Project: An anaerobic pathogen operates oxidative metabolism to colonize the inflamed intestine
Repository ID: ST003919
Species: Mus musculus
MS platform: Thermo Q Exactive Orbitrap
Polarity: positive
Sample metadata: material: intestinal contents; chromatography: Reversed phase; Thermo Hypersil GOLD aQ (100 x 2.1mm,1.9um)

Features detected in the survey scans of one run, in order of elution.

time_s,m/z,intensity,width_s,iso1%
1019,84.0812,7.7e6,1,0
1019,84.0812,7.0e6,1,0
1020,74.0964,3.8e6,2,-
1020,84.0812,7.6e6,2,-
1021,118.0861,2.2e6,2,-
1021,74.0964,3.8e6,1,-
1021,83.0609,1.9e6,3,-
1021,84.0812,7.3e6,1,0
1021,118.0862,2.2e6,2,-
1022,118.0861,2.1e6,2,-
1022,74.0964,3.9e6,3,-
1023,84.0812,7.5e6,2,-
1023,83.0609,2.1e6,2,1
1024,118.0862,2.2e6,3,-
1024,83.0609,1.9e6,1,-
1025,74.0964,3.8e6,2,-
1025,83.0609,2.1e6,1,-
1025,440.2771,9.2e5,3,23
1025,84.0812,7.9e6,2,-
1026,200.2010,1.9e6,3,13
1026,74.0964,3.8e6,2,-
1026,80.0498,1.1e6,8,-
1026,84.0812,7.6e6,2,-
1027,118.0861,2.2e6,2,-
1027,84.0812,7.0e6,1,6
1028,84.0812,7.4e6,1,6
1028,84.0812,7.3e6,1,-
1028,80.0498,1.1e6,4,-
1029,83.0609,1.4e6,1,-
1029,118.0862,2.3e6,3,-
1029,526.2929,1.3e6,3,30
1029,300.2897,9.2e5,2,18
1030,84.0812,7.5e6,1,-
1031,118.0862,2.2e6,2,-
1031,478.2928,2.3e6,3,26
1031,118.0861,2.4e6,1,-
1032,84.0812,7.1e6,1,0
1032,74.0964,4.0e6,1,-
1032,118.0862,2.2e6,1,-
1032,80.0498,1.1e6,2,-
1032,83.0609,1.9e6,2,-
1032,84.0812,7.4e6,1,-
1032,74.0964,4.3e6,1,-
1032,502.2927,3.9e6,3,28
1034,84.0812,7.6e6,1,6
1034,118.0861,2.2e6,3,-
1034,83.0609,2.1e6,3,-
1034,80.0498,1.1e6,1,-
1034,74.0964,3.6e6,1,-
1034,84.0812,7.2e6,2,0
1036,84.0812,7.6e6,1,-
1036,118.0862,2.1e6,3,-
1036,440.2771,1.1e6,3,24
1037,74.0964,3.8e6,4,-
1037,84.0812,7.6e6,2,0
1037,193.1588,1.4e6,3,14
1037,80.0498,1.2e6,6,-
1039,74.0964,3.9e6,1,-
1039,83.0609,2.0e6,4,-
1039,118.0862,2.2e6,4,-
1039,84.0812,7.4e6,2,-
1039,87.0808,8.6e5,33,-
1040,84.0812,7.2e6,2,-
1041,267.1719,8.7e5,3,13
1041,74.0964,4.4e6,2,5
1041,118.0861,2.1e6,3,-
1042,84.0812,7.7e6,1,-
1042,83.0609,2.1e6,7,-
1042,84.0812,7.6e6,3,-
1044,478.2927,8.7e5,3,22
1045,84.0812,6.7e6,1,0
1045,84.0812,7.0e6,1,0
1045,118.0862,2.0e6,1,-
1045,74.0964,3.3e6,1,-
1046,74.0964,3.5e6,6,-
1046,118.0861,2.2e6,2,-
1047,84.0812,6.2e6,1,-
1047,267.1719,1.2e6,3,13
1047,118.0861,2.0e6,2,-
1048,417.2957,9.0e5,3,23
1050,84.0812,6.9e6,3,0
1050,83.0609,2.1e6,4,-
1050,80.0498,1.2e6,3,-
1051,118.0862,1.9e6,2,-
1051,118.0861,2.1e6,1,-
1051,520.3397,1.0e6,3,-
1052,84.0812,6.7e6,1,-
1052,84.0812,6.7e6,1,-
1052,74.0964,3.3e6,1,-
1052,83.0608,2.1e6,2,-
1053,84.0812,7.2e6,1,0
1053,80.0498,1.2e6,2,-
1053,84.0812,7.2e6,1,0
1053,74.0964,3.4e6,2,-
1054,84.0812,6.5e6,1,0
1054,118.0862,2.0e6,2,-
1054,84.0812,6.9e6,1,-
1054,118.0861,2.0e6,3,-
1055,80.0498,1.2e6,1,-
1055,84.0812,6.5e6,1,-
1055,118.0862,2.0e6,1,-
1055,74.0964,3.4e6,2,-
1056,84.0812,6.9e6,1,-
1056,83.0609,2.1e6,2,-
1056,84.0812,6.8e6,1,-
1057,118.0861,2.0e6,4,-
1057,74.0964,3.4e6,2,-
1058,84.0812,7.1e6,2,0
1058,74.0964,3.4e6,1,-
1060,454.2926,9.8e5,3,24
1060,452.2770,1.1e6,3,25
1060,84.0812,7.7e6,3,-
1061,400.3421,8.3e5,3,26
1061,92.0372,1.0e6,45,-
1061,74.0964,3.5e6,3,-
1061,87.0808,8.7e5,12,-
1062,84.0812,7.7e6,1,-
1063,84.0812,7.1e6,2,-
1064,74.0964,3.5e6,2,-
1064,118.0861,2.0e6,2,-
1066,84.0812,7.0e6,3,-
1068,118.0861,2.1e6,3,-
1068,74.0964,3.6e6,6,-
1068,83.0609,1.9e6,1,-
1068,92.0372,9.6e5,6,-
1070,80.0498,1.3e6,8,-
1070,74.0964,3.6e6,1,-
1070,84.0812,7.2e6,3,-
1071,84.0812,6.5e6,1,-
1072,84.0812,7.0e6,2,-
1072,74.0964,3.8e6,3,-
1072,83.0609,2.1e6,2,-
1072,83.0609,2.2e6,2,-
1073,304.2998,3.0e6,3,23
1073,84.0812,7.4e6,2,-
1073,74.0964,3.7e6,1,-
1073,80.0498,1.3e6,1,-
1073,74.0964,3.6e6,2,-
1074,74.0964,3.9e6,1,-
1074,84.0813,6.0e6,1,7
1074,74.0964,4.0e6,2,-
1074,118.0862,2.2e6,6,-
1075,84.0812,6.9e6,3,-
1075,454.2927,4.7e6,3,23
1076,118.0862,2.0e6,2,-
1076,74.0964,3.8e6,1,-
1076,80.0498,1.3e6,5,-
1077,83.0608,1.8e6,1,-
1077,84.0812,6.8e6,3,-
1077,118.0862,2.0e6,2,-
1079,84.0813,6.2e6,1,-
1079,84.0812,6.4e6,1,7
1080,84.0812,6.9e6,2,6
1080,74.0964,3.8e6,2,5
1080,83.0609,2.1e6,4,-
1080,74.0964,3.7e6,2,5
1080,480.3085,3.7e6,3,24
1081,92.0372,1.1e6,73,-
1082,111.0201,8.8e5,10,-
1082,87.0808,8.7e5,26,-
1083,83.0609,2.0e6,1,-
1083,118.0862,1.9e6,1,-
1083,80.0498,1.3e6,2,-
1084,84.0812,6.5e6,1,-
1084,74.0964,3.9e6,2,-
1084,118.0861,2.0e6,1,-
1084,118.0862,2.0e6,2,-
1085,496.3397,4.6e6,4,26
1086,84.0812,5.8e6,2,6
1086,84.0812,6.7e6,2,-
1086,118.0862,2.1e6,3,-
1086,80.0498,1.4e6,6,-
1087,83.0609,2.1e6,4,-
1087,74.0964,3.8e6,3,-
1087,111.0201,9.0e5,4,-
1087,74.0964,3.7e6,1,-
1088,84.0813,6.1e6,1,-
1088,84.0812,6.4e6,2,-
1089,672.4163,2.2e6,3,34
1089,118.0861,2.1e6,4,-
1089,74.0964,3.9e6,4,-
1090,84.0812,6.3e6,2,-
1091,83.0609,2.2e6,5,-
1092,84.0812,6.6e6,1,-
1092,279.1591,2.2e6,7,19
1092,80.0498,1.4e6,3,-
1092,324.2168,9.9e5,3,-
1092,84.0812,6.9e6,4,-
1092,74.0964,4.0e6,2,-
1092,111.0201,9.5e5,3,-
1092,84.0812,6.9e6,1,-
1093,111.0201,1.0e6,6,-
1094,83.0609,2.2e6,4,-
1094,74.0964,3.8e6,1,-
1094,480.3085,1.2e6,3,27
1095,118.0862,1.9e6,3,-
1095,330.2637,1.1e6,3,19
1096,74.0964,3.9e6,2,-
1097,74.0964,4.1e6,3,-
1097,80.0498,1.4e6,5,-
1097,84.0812,6.3e6,2,-
1098,83.0609,1.7e6,2,-
1099,84.0812,6.2e6,3,0
1099,118.0861,1.8e6,4,-
1099,74.0964,4.1e6,2,5
1100,74.0964,4.1e6,2,-
1100,80.0498,1.4e6,2,-
1100,83.0609,2.0e6,3,-
1100,111.0201,9.4e5,2,-
1100,84.0812,6.3e6,3,-
1101,111.0201,9.7e5,2,-
1101,87.0808,8.6e5,28,-
1102,74.0964,3.9e6,1,-
1102,74.0964,4.2e6,3,-
1103,84.0812,6.3e6,2,-
1103,83.0609,2.1e6,3,-
1103,118.0862,1.8e6,1,-
1103,111.0202,1.0e6,1,-
1103,84.0813,5.6e6,1,-
1105,84.0812,6.6e6,2,-
1105,80.0498,1.5e6,5,-
1105,118.0862,1.9e6,2,-
1105,84.0813,5.4e6,1,-
1106,84.0812,5.7e6,1,-
1107,118.0862,1.9e6,4,-
1107,80.0498,1.4e6,2,-
1107,428.3735,8.7e5,3,26
1107,84.0813,5.6e6,1,-
1108,84.0812,6.2e6,1,-
1108,74.0964,4.1e6,3,-
1108,83.0609,1.9e6,2,-
1109,111.0201,1.1e6,5,-
1109,84.0812,5.8e6,1,-
1110,84.0812,6.7e6,3,-
1110,118.0862,1.8e6,3,-
1111,74.0964,4.1e6,1,-
1111,118.0862,1.8e6,2,-
1111,111.0202,1.3e6,6,-
1111,162.0761,8.4e5,24,-
1111,74.0964,4.1e6,2,-
1112,80.0498,1.5e6,5,-
1113,297.2425,9.0e5,5,19
1113,84.0812,6.5e6,2,-
1113,74.0964,4.1e6,3,5
1113,83.0609,2.2e6,4,-
1114,118.0862,1.8e6,2,-
1115,84.0812,5.6e6,1,-
1117,74.0964,4.1e6,3,-
1117,84.0812,6.4e6,7,-
1118,111.0201,1.3e6,2,-
1118,74.0964,4.2e6,3,4
1119,111.0201,1.3e6,1,-
1120,74.0964,4.3e6,3,-
1120,83.0609,2.2e6,4,-
1122,84.0812,6.2e6,2,-
1122,83.0609,2.0e6,5,-
1122,118.0862,1.9e6,2,-
1122,74.0964,4.1e6,1,-
1123,283.2631,8.4e6,3,20
1123,84.0812,5.9e6,1,-
1123,265.2526,9.6e5,3,19
1124,118.0862,1.9e6,3,-
1124,74.0964,4.3e6,2,-
1125,111.0201,1.4e6,7,-
1126,84.0812,6.6e6,5,6
1126,83.0609,2.1e6,2,-
1126,118.0862,2.0e6,4,-
1126,80.0498,1.5e6,6,-
1127,510.3639,2.8e6,3,27
1127,83.0609,2.3e6,2,-
1127,515.3192,1.3e6,3,27
1128,74.0964,4.5e6,4,-
1129,80.0498,1.5e6,1,-
1130,74.0964,4.2e6,3,5
1130,111.0202,1.5e6,2,-
1130,84.0812,6.3e6,3,6
1130,118.0862,1.8e6,3,-
1130,80.0498,1.5e6,3,-
1130,369.3515,1.5e6,41,-
1130,90.5262,8.5e5,7,-
1132,84.0813,5.5e6,1,-
1133,74.0964,4.3e6,2,-
1133,118.0862,1.8e6,1,-
1134,83.0609,1.7e6,2,-
1134,74.0964,4.4e6,2,-
1134,80.0498,1.5e6,2,-
1135,84.0813,6.0e6,1,6
1135,118.0862,1.8e6,2,-
1135,111.0201,1.5e6,2,-
1136,118.0862,1.8e6,1,-
1136,74.0964,4.6e6,2,-
1136,83.0609,2.0e6,3,-
1137,84.0812,5.8e6,2,-
1137,84.0812,5.5e6,1,-
1137,74.0964,4.5e6,1,-
1137,84.0812,5.5e6,1,-
1138,118.0862,1.9e6,1,-
1138,480.3084,8.5e5,3,-
1139,84.0812,6.4e6,1,-
1139,74.0964,4.7e6,2,-
1139,83.0609,2.2e6,2,-
1139,111.0201,1.5e6,4,-
1140,83.0609,2.1e6,3,-
1141,74.0964,4.8e6,4,-
1142,111.0201,1.4e6,3,-
1143,84.0812,6.1e6,2,-
1143,83.0609,2.0e6,2,-
1143,80.0498,1.5e6,5,-
1144,74.0964,4.5e6,1,-
1145,118.0862,1.9e6,1,-
1145,84.0812,5.6e6,1,-
1145,74.0964,4.7e6,2,-
1146,118.0862,1.8e6,2,-
1146,84.0812,5.7e6,1,-
1146,83.0609,1.9e6,4,-
1146,74.0964,4.6e6,1,5
1147,118.0862,1.8e6,2,-
1147,80.0498,1.4e6,2,-
1147,74.0964,4.6e6,4,-
1149,84.0812,5.6e6,3,-
1149,118.0861,1.8e6,2,-
1149,111.0201,1.3e6,9,-
1150,84.0812,5.3e6,1,-
1150,74.0964,4.3e6,1,-
1150,84.0812,5.7e6,1,-
1151,84.0812,5.7e6,1,-
1151,83.0609,1.8e6,2,-
1151,92.0372,1.1e6,22,-
1151,74.0964,3.9e6,1,-
1153,74.0964,4.2e6,1,-
1154,84.0812,5.9e6,2,-
1154,80.0498,1.5e6,4,-
1154,428.1985,1.2e6,4,25
1154,74.0964,4.2e6,2,-
1155,84.0812,5.8e6,2,-
1155,74.0964,4.0e6,1,-
1156,118.0861,2.1e6,1,-
1156,80.0498,1.5e6,2,-
1156,162.0761,8.7e5,24,-
1156,118.0861,2.0e6,2,-
1157,482.3240,6.6e6,4,26
1157,84.0812,5.7e6,1,-
1157,74.0964,4.2e6,2,-
1157,118.0861,2.1e6,1,-
1157,83.0608,2.0e6,3,-
1157,111.0201,1.4e6,1,-
1158,83.0609,1.7e6,2,-
1158,74.0964,3.9e6,1,-
1159,111.0201,1.4e6,1,-
1159,84.0812,6.1e6,2,-
1159,83.0609,2.0e6,3,-
1160,84.0812,5.7e6,2,-
1160,83.0609,1.8e6,1,-
1160,118.0862,1.7e6,1,-
1160,80.0498,1.5e6,1,-
1161,74.0964,3.7e6,1,-
1161,80.0498,1.5e6,2,-
1161,111.0201,1.4e6,3,-
1163,83.0609,2.0e6,4,-
1163,111.0201,1.4e6,2,-
1164,84.0812,6.2e6,3,-
1164,74.0964,3.8e6,5,-
1165,74.0964,3.7e6,2,-
1165,80.0498,1.5e6,3,-
1166,84.0813,5.2e6,1,-
1166,84.0812,5.5e6,2,-
1166,74.0964,3.6e6,3,-
1166,83.0609,1.7e6,2,-
1166,118.0862,1.8e6,2,-
1167,84.0813,5.5e6,2,-
1167,228.2323,2.3e6,5,-
1167,92.0372,1.1e6,11,-
1168,118.0862,1.8e6,3,-
1169,74.0964,3.5e6,3,-
1169,80.0498,1.6e6,7,-
1169,84.0812,5.8e6,4,-
1169,90.5262,8.5e5,4,-
1171,74.0964,3.4e6,2,-
1171,84.0812,6.0e6,2,-
1171,83.0609,1.8e6,4,-
1172,367.1328,9.3e5,4,25
1174,74.0964,3.4e6,3,-
1174,118.0862,1.7e6,1,-
1174,84.0812,5.6e6,2,-
1174,83.0609,1.9e6,1,-
1174,74.0964,3.4e6,1,-
1174,118.0861,2.0e6,2,-
1175,74.0964,3.4e6,1,-
1176,83.0609,2.0e6,3,-
1176,84.0812,5.7e6,2,-
1176,74.0964,3.1e6,1,-
1176,118.0862,1.8e6,2,-
1177,524.3711,2.0e6,7,29
1177,118.0861,1.8e6,1,-
1178,74.0964,3.3e6,2,-
1178,118.0862,1.8e6,2,-
1178,84.0813,6.4e6,1,6
1178,83.0609,2.0e6,2,-
1178,80.0498,1.6e6,2,-
1178,111.0201,1.5e6,3,-
